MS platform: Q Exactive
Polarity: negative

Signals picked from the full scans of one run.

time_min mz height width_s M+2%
2.49 137.025 6.8e4 54 -
2.51 144.030 4.8e5 5 -
2.51 166.055 4.5e5 200 -
2.51 473.073 1.0e5 36 -
2.51 198.955 8.2e4 47 -
2.51 379.106 5.6e4 32 -
2.51 79.957 5.3e4 9 -
2.51 149.001 4.4e4 32 -
2.53 483.399 4.4e4 5 -
2.59 586.096 1.7e5 39 -
2.59 588.095 9.1e4 32 -
2.59 155.083 5.8e4 21 -
2.59 317.052 4.5e4 15 -
2.61 192.067 2.2e5 27 -
2.61 989.231 1.9e5 27 -
2.61 988.234 1.1e5 24 -
2.61 508.117 8.4e4 36 -
2.61 927.192 5.4e4 32 -
2.61 258.527 5.1e4 6 -
2.64 75.009 8.0e4 8 -
2.66 587.092 3.6e5 39 -
2.66 115.077 6.0e5 12 -
2.66 990.234 7.9e4 27 -
2.66 483.395 6.2e4 26 -
2.66 251.519 4.2e4 25 -
2.69 273.045 8.9e4 27 -
2.71 260.530 4.3e5 27 -
2.71 577.124 3.1e5 25 -
2.71 541.051 1.5e5 26 -
2.71 129.020 4.1e5 26 -
2.71 151.040 5.1e4 35 -
2.71 138.020 4.9e4 6 -
2.73 466.089 1.7e5 21 -
2.73 521.065 1.1e5 19 -
2.74 266.067 1.3e5 14 -
2.74 258.922 9.7e4 10 -
2.74 169.062 8.4e4 39 -
2.74 417.097 7.3e4 10 -
2.74 259.050 4.9e4 12 -
2.74 778.568 4.4e4 18 -
2.76 386.003 5.6e4 13 -
2.76 259.017 1.5e5 25 -
2.76 125.036 1.1e5 39 -
2.76 578.128 1.1e5 19 -
2.76 79.957 7.8e4 19 -
2.76 259.142 6.4e4 22 -
2.76 240.029 5.7e4 16 -
2.76 695.170 5.1e4 11 -
2.76 158.127 4.4e4 12 -
2.76 184.026 4.3e4 12 -
2.76 232.047 4.3e4 22 -
2.78 395.101 4.8e5 18 -
2.78 536.096 4.7e5 22 8
2.78 520.073 4.1e5 22 -
2.78 449.075 1.7e5 18 -
2.78 509.113 1.5e5 33 -
2.78 394.105 1.3e5 21 -
2.78 696.167 9.9e4 15 -
2.78 308.026 7.7e4 16 -
2.78 433.081 7.5e4 24 -
2.79 102.020 1.8e5 34 -
2.79 259.020 1.4e5 25 -
2.79 957.206 1.0e5 33 -
2.79 956.208 5.5e4 27 -
2.79 113.025 5.3e4 87 -
2.79 120.781 4.6e4 53 -
2.81 101.061 2.8e5 33 -
2.81 393.086 1.0e5 31 -
2.81 168.031 9.1e4 46 -
2.81 112.004 6.8e4 34 -
2.81 155.047 6.6e4 34 -
2.81 100.041 6.0e4 46 -
2.81 438.108 5.6e4 27 -
2.84 190.055 3.6e5 15 -
2.84 896.186 9.4e4 19 -
2.84 259.139 5.3e4 16 -
2.84 227.045 4.6e4 6 -
2.84 392.089 4.3e4 4 -
2.86 929.208 4.0e5 22 -
2.86 897.182 1.8e5 19 -
2.86 396.105 8.5e4 21 -
2.86 157.015 5.9e4 27 -
2.86 426.104 5.7e4 21 -
2.86 482.834 5.5e4 33 -
2.86 945.184 4.6e4 13 -
2.88 418.081 3.2e5 15 -
2.88 419.065 3.0e5 27 -
2.88 417.085 9.4e4 13 -
2.88 309.010 7.4e4 19 -
2.88 418.068 6.6e4 27 -
2.89 362.074 4.6e5 27 -
2.89 186.041 2.6e5 45 -
2.89 928.211 1.8e5 22 -
2.89 75.009 1.3e5 12 -
2.89 231.032 5.4e4 20 -
2.89 137.036 5.1e4 24 -
2.91 870.192 2.0e5 19 -
2.91 183.030 4.8e4 27 -
2.94 367.089 1.2e5 19 -
2.94 366.352 1.0e5 4 -
2.94 143.035 1.0e5 42 -
2.94 527.069 9.7e4 19 -
2.94 449.093 6.3e4 12 -
2.94 122.033 4.9e4 22 -
2.94 931.212 4.5e4 18 -
2.96 869.188 5.9e5 18 -
2.96 868.192 2.7e5 18 -
2.96 445.078 1.1e5 23 -
2.96 914.196 9.6e4 19 -
2.96 871.194 6.3e4 19 -
2.96 79.957 4.7e4 7 -
2.98 390.074 2.5e5 22 -
2.98 548.107 1.7e5 19 -
2.98 392.073 1.5e5 20 -
2.98 298.998 6.6e4 16 -
2.98 423.073 5.6e4 16 -
2.99 131.035 2.5e5 27 -
2.99 439.091 1.7e5 20 -
2.99 915.193 1.7e5 24 -
2.99 930.211 1.6e5 21 -
2.99 347.965 1.6e5 11 -
2.99 348.964 1.5e5 10 -
2.99 885.160 5.1e4 6 -
2.99 172.026 4.6e4 60 -
2.99 526.073 4.4e4 18 -
3.01 304.497 3.1e5 15 -
3.01 353.050 1.7e5 18 -
3.01 423.126 6.2e4 24 -
3.01 196.867 5.7e5 25 -
3.01 105.936 3.3e5 36 -
3.01 107.934 1.8e5 36 -
3.01 198.866 1.3e5 25 -
3.01 203.835 1.1e5 30 -
3.01 303.766 8.1e4 12 -
3.01 294.801 7.2e4 10 -
3.01 223.861 5.9e4 15 -
3.01 367.018 5.9e4 3 -
3.01 393.430 5.7e4 10 -
3.01 752.564 4.3e4 16 -
3.04 194.869 5.6e5 25 -
3.04 203.869 4.7e5 19 -
3.04 221.863 2.5e5 16 -
3.04 304.999 1.1e5 12 -
3.04 207.866 9.9e4 15 -
3.04 507.078 6.2e4 20 -
3.04 299.997 4.5e4 16 -
3.06 205.868 4.2e5 16 -
3.06 219.864 2.9e5 16 -
3.06 216.831 1.8e5 19 -
3.06 285.800 1.1e5 18 -
3.06 127.898 1.1e5 30 -
3.06 116.035 1.0e5 54 -
3.06 337.907 9.4e4 39 -
3.06 283.802 8.6e4 15 -
3.06 348.466 6.4e4 14 -
3.06 292.802 5.5e4 12 -
3.06 294.766 5.4e4 14 -
3.06 349.963 5.3e4 10 -
3.06 214.036 5.2e4 22 -
3.06 207.831 4.7e4 27 -
3.09 214.833 4.3e5 24 -
3.09 212.835 3.8e5 27 -
3.09 125.900 2.7e5 28 -
3.09 135.945 2.2e5 258 -
3.09 379.053 1.3e5 15 -
3.09 146.926 8.1e4 30 -
3.09 172.958 7.9e4 15 -
3.09 176.039 7.6e4 21 -
3.09 227.794 4.9e4 18 -
3.11 287.798 5.6e4 13 -
3.11 183.078 5.5e4 16 -
3.11 131.935 5.5e4 21 -
3.11 159.030 5.1e4 48 -
3.11 257.031 4.6e4 10 -
3.11 975.215 4.2e4 27 -
3.14 187.025 3.6e5 34 -
3.14 203.068 1.4e5 39 -
3.14 205.833 1.2e5 34 -
3.14 142.051 7.0e4 40 -
3.16 244.047 5.3e5 19 -
3.16 256.047 3.0e5 36 -
3.16 565.124 2.6e5 27 7
3.16 238.073 2.1e5 15 -
3.16 390.086 1.4e5 27 -
3.16 364.079 1.0e5 10 -
3.16 641.159 9.6e4 6 -
3.16 365.037 8.4e4 30 -
3.16 253.020 7.4e4 15 -
3.16 564.128 6.9e4 22 -
3.16 640.162 4.5e4 6 -
3.16 218.031 1.7e5 24 -
3.16 119.035 1.1e5 27 -
3.16 196.062 1.1e5 21 -
3.16 286.105 6.9e4 21 -
3.16 389.090 5.0e4 24 -
3.19 118.023 9.0e4 36 -
3.19 146.046 6.2e4 19 -
3.19 194.058 5.9e4 28 -
3.19 142.015 4.8e4 27 -
3.21 254.079 1.0e5 24 -
3.21 75.009 6.0e5 7 -
3.21 123.902 5.9e5 24 -
3.21 174.041 5.5e5 21 -
3.21 307.085 1.9e5 9 -
3.21 434.076 1.6e5 13 -
3.21 136.034 8.5e4 40 -
3.24 185.057 6.9e4 37 -
3.24 271.058 5.5e4 29 -
3.26 378.074 4.8e5 24 -
3.26 335.080 4.2e5 16 -
3.26 223.799 3.0e5 7 -
3.26 221.801 2.1e5 25 -
3.26 225.796 1.6e5 10 -
3.26 334.084 9.0e4 13 -
3.26 182.046 6.7e4 27 -
3.26 436.063 5.1e4 21 -
3.29 171.042 4.3e4 42 -
3.31 87.045 1.6e5 31 -
3.31 188.021 1.5e5 28 -
3.31 202.036 4.5e4 25 -
3.33 406.069 3.7e5 16 -
3.33 435.060 3.2e5 21 -
3.33 452.059 6.0e4 16 -
3.33 434.063 5.5e4 13 -
3.33 425.075 5.3e4 15 -
3.34 202.012 3.0e5 25 -
3.34 121.041 1.4e5 46 -
3.34 168.067 9.2e4 21 -
3.34 426.062 8.9e4 18 -
3.34 450.059 8.3e4 19 -
3.34 167.047 7.8e4 43 -
3.34 229.055 6.0e4 18 -
3.34 243.063 5.6e4 28 -
3.34 223.035 4.9e4 29 -
3.36 127.004 3.6e5 39 -
3.36 151.052 5.2e4 42 -
3.36 126.020 4.6e4 28 -
3.36 584.112 4.4e4 16 -
3.39 425.058 5.3e5 18 -
3.39 395.048 4.5e5 30 5
3.39 189.005 3.2e5 25 -
3.39 451.056 3.0e5 19 -
3.39 222.034 2.3e5 26 -
3.39 204.024 2.1e5 25 -
3.39 269.031 1.1e5 24 -
3.39 145.020 6.4e4 27 -
3.39 293.069 4.9e4 22 -
3.41 316.068 5.0e4 27 -
3.41 212.057 1.7e5 24 -
3.41 111.056 8.2e4 18 -
3.41 325.005 5.0e4 19 -
3.43 443.069 1.0e5 19 -
3.44 405.086 1.5e5 52 -
3.44 258.062 1.1e5 22 -
3.44 406.081 7.2e4 28 -
3.44 116.007 5.5e4 31 -
3.44 145.009 5.4e4 15 -
3.44 764.530 4.8e4 11 -
3.46 101.025 4.0e5 12 -
3.46 385.064 2.1e5 24 -
3.46 132.868 1.1e5 22 -
3.46 375.039 8.0e4 22 -
3.46 154.015 7.9e4 45 -
3.46 134.865 6.2e4 9 -
3.46 109.041 4.6e4 64 -
3.48 392.053 1.3e5 27 -
3.48 359.044 6.2e4 16 -
3.49 135.057 1.7e5 51 -
3.49 203.003 7.3e4 21 -
3.49 274.057 5.8e4 26 -
3.49 100.012 5.6e4 48 -
3.51 394.053 8.9e4 24 -
3.51 169.015 4.4e4 36 -
3.54 275.041 1.3e5 36 -
3.54 255.063 1.1e5 49 -
3.56 267.029 1.6e5 36 -
3.56 321.064 1.4e5 30 -
3.56 74.001 6.2e4 34 -
3.56 348.063 5.5e4 33 -
3.56 213.052 4.9e4 30 -
3.61 269.050 5.4e4 31 -
3.61 469.117 1.6e5 11 -
3.64 268.047 4.2e5 34 -
3.64 133.014 3.6e5 77 -
3.64 153.031 9.5e4 31 -
3.64 185.010 5.3e4 15 -
3.64 122.025 4.7e4 30 -
3.64 713.124 4.5e4 15 -
3.64 809.164 4.5e4 10 -
3.71 103.999 4.7e4 39 -
3.74 348.030 5.9e4 31 -
3.74 155.072 5.4e4 19 -
3.74 974.218 5.1e4 16 -
3.76 868.190 5.1e4 30 -
3.76 716.528 4.2e4 10 -
3.79 153.067 2.4e5 37 -
3.79 245.031 2.3e5 25 -
3.79 236.005 1.4e5 57 -
3.79 507.118 1.1e5 36 -
3.79 963.205 5.6e4 7 -
3.79 199.025 4.9e4 34 -
3.79 192.067 4.6e4 31 -
3.81 347.027 3.1e5 59 -
3.81 351.058 9.2e4 24 -
3.81 961.201 3.2e5 33 -
3.81 220.047 8.1e4 16 -
3.81 260.531 7.7e4 32 -
3.81 979.259 4.5e4 18 -
3.81 752.563 4.2e4 22 -
3.84 155.083 1.7e5 22 -
3.84 943.191 1.5e5 33 -
3.84 975.216 9.4e4 37 -
3.84 836.165 5.1e4 21 -
3.84 872.607 5.0e4 19 -
3.84 172.958 4.6e4 6 -
3.86 960.204 1.4e5 37 -
3.86 115.040 1.3e5 49 -
3.86 942.193 7.0e4 33 -
3.86 996.272 5.3e4 12 -
3.86 206.039 4.4e4 7 -
3.89 468.117 5.1e5 23 -
3.89 123.057 2.6e5 63 -
3.89 453.094 2.1e5 39 -
3.89 208.986 1.3e5 67 -
3.89 962.204 1.3e5 34 -
3.89 459.057 1.2e5 31 -
3.89 491.084 6.9e4 24 -
3.89 572.079 6.7e4 22 -
3.89 562.088 6.5e4 27 -
3.89 468.832 5.9e4 18 -
3.89 152.036 4.8e4 64 -
3.89 112.004 4.7e4 21 -
3.89 764.570 4.6e4 12 -
3.89 190.055 4.6e4 22 -
3.89 260.018 4.6e4 22 -
3.91 225.052 7.1e4 19 -
3.91 142.999 1.5e5 12 -
3.91 125.900 9.1e4 13 -
3.91 891.243 7.5e4 22 -
3.91 130.051 5.3e4 58 -
3.94 854.176 1.8e5 31 -
3.94 469.074 1.1e5 36 -
3.94 163.015 9.9e4 16 -
3.94 997.270 9.5e4 36 -
3.94 185.155 5.0e4 72 -
3.94 764.530 4.5e4 12 -
3.96 837.163 9.9e4 28 -
3.96 977.172 5.7e4 31 -
3.96 103.007 5.7e4 10 -
3.96 213.187 4.9e4 7 -
3.96 957.248 4.7e4 12 -
3.99 748.148 2.3e5 22 -
3.99 112.012 7.1e4 70 -
4.00 467.121 2.9e5 64 -
4.00 573.077 1.2e5 29 -
4.00 478.102 8.9e4 86 -
4.00 261.026 8.0e4 26 -
4.00 495.097 6.3e4 23 -
4.00 289.102 5.9e4 64 -
4.00 263.058 4.9e4 29 -
4.00 359.074 4.9e4 15 -
4.00 555.066 4.4e4 33 -
4.00 363.099 4.4e4 31 -
4.01 749.145 4.9e5 27 10
4.01 855.173 4.3e5 28 -
4.01 195.042 1.8e5 21 -
4.01 751.555 7.6e4 31 -
4.01 153.991 6.7e4 30 -
4.01 131.024 6.7e4 51 -
4.01 130.015 5.0e4 78 -
4.01 914.194 4.9e4 12 -
4.01 261.062 4.3e4 41 -
4.01 172.026 4.2e4 10 -
4.01 874.625 4.2e4 6 -
4.03 104.007 3.9e5 27 -
4.03 219.015 3.1e5 24 -
4.03 105.008 9.7e4 27 -
4.03 809.164 6.1e4 21 -
4.03 504.105 5.3e4 56 -
4.03 308.063 5.0e4 21 -
4.03 157.051 4.9e4 69 -
4.03 156.031 4.8e4 64 -
4.03 112.999 4.8e4 13 -
4.03 224.044 4.7e4 19 -
4.03 860.617 4.6e4 16 -
4.06 142.999 2.9e5 18 -
4.06 121.030 2.7e5 113 -
4.06 278.024 1.5e5 25 -
4.06 956.245 1.2e5 28 -
4.06 177.031 8.2e4 18 -
4.06 309.047 6.8e4 13 -
4.06 768.558 5.8e4 40 -
4.06 145.010 5.7e4 19 -
4.06 203.869 4.9e4 19 -
4.08 141.067 2.5e5 19 -
4.08 215.068 2.4e5 24 -
4.08 134.061 1.0e5 33 -
4.08 113.024 5.0e4 16 -
4.11 177.041 3.0e5 36 -
4.11 505.101 2.2e5 49 -
